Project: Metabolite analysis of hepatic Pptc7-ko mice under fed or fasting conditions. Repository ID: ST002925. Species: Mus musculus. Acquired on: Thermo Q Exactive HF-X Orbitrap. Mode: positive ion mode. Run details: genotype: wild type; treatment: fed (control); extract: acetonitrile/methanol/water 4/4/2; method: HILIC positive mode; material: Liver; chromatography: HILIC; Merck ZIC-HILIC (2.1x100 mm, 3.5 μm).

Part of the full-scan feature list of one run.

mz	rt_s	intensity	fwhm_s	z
160.0743	1461	6.4e5	4	-
175.0978	1461	6.0e5	3	-
82.0043	1461	4.6e5	7	-
200.0929	1461	4.5e5	8	-
69.0454	1461	4.4e5	6	-
148.0744	1461	3.7e5	8	-
159.0665	1461	3.7e5	12	-
188.0931	1461	3.7e5	2	-
152.0819	1461	3.0e5	25	-
111.0919	1461	3.0e5	5	-
141.0910	1463	2.5e5	7	-
99.0558	1467	2.9e6	25	-
123.0078	1467	5.0e5	5	-
100.0397	1468	1.8e6	11	-
84.0562	1468	1.2e6	14	-
124.0144	1468	4.6e5	6	-
124.0617	1468	3.2e5	9	-
124.1591	1468	3.3e5	11	-
123.1521	1470	4.0e5	6	-
123.1045	1470	3.3e5	11	-
176.0931	1470	2.6e5	16	-
123.9965	1471	1.3e6	6	-
122.9900	1471	1.3e6	6	-
82.0045	1471	4.7e5	6	-
125.0841	1472	3.2e6	10	-
83.0609	1473	1.2e6	6	-
123.9989	1473	5.4e5	5	-
151.1111	1473	2.7e5	35	-
123.1679	1473	1.5e6	6	-
100.0397	1475	1.6e6	5	-
124.4261	1475	6.3e5	2	-
83.0609	1477	2.7e6	2	-
97.0765	1477	1.2e6	2	-
122.9922	1477	5.6e5	10	-
147.0664	1477	3.6e5	7	-
148.0744	1477	2.8e5	8	-
123.1680	1478	1.3e6	4	-
96.0687	1478	7.4e5	9	-
200.0929	1478	2.6e5	8	-
125.0841	1478	2.9e6	3	-
124.1124	1478	2.4e5	4	-
123.4144	1480	7.4e5	3	-
122.7459	1480	7.1e5	4	-
123.7493	1480	5.4e5	4	-
124.4261	1480	5.3e5	4	-
98.0479	1481	3.2e6	8	-
68.0502	1482	2.7e6	30	-
84.0562	1482	1.0e6	4	-
188.0930	1482	2.4e5	8	-
98.0479	1484	2.9e6	8	-
123.0554	1484	5.1e5	14	-
122.9902	1487	1.2e6	3	-
123.9967	1487	9.1e5	6	-
82.0047	1487	3.6e5	2	-
126.0939	1489	8.2e5	39	-
124.0620	1489	3.3e5	12	-
99.0557	1490	2.5e6	6	-
123.1680	1492	1.6e6	4	-
124.1770	1492	1.3e6	6	-
123.9962	1492	1.0e6	3	-
82.1014	1492	5.2e5	6	-
83.0609	1493	1.6e6	6	-
122.9901	1493	1.5e6	3	-
123.9985	1493	1.2e6	3	-
82.0045	1493	5.4e5	4	-
83.0609	1494	2.6e6	2	-
95.0609	1494	1.6e6	6	-
96.0687	1494	1.0e6	5	-
97.0765	1494	9.3e5	6	-
160.0743	1494	7.2e5	4	-
106.0403	1494	6.6e5	6	-
175.0977	1494	5.0e5	4	-
159.0664	1494	4.3e5	4	-
200.0929	1494	3.7e5	8	-
123.4143	1496	7.6e5	5	-
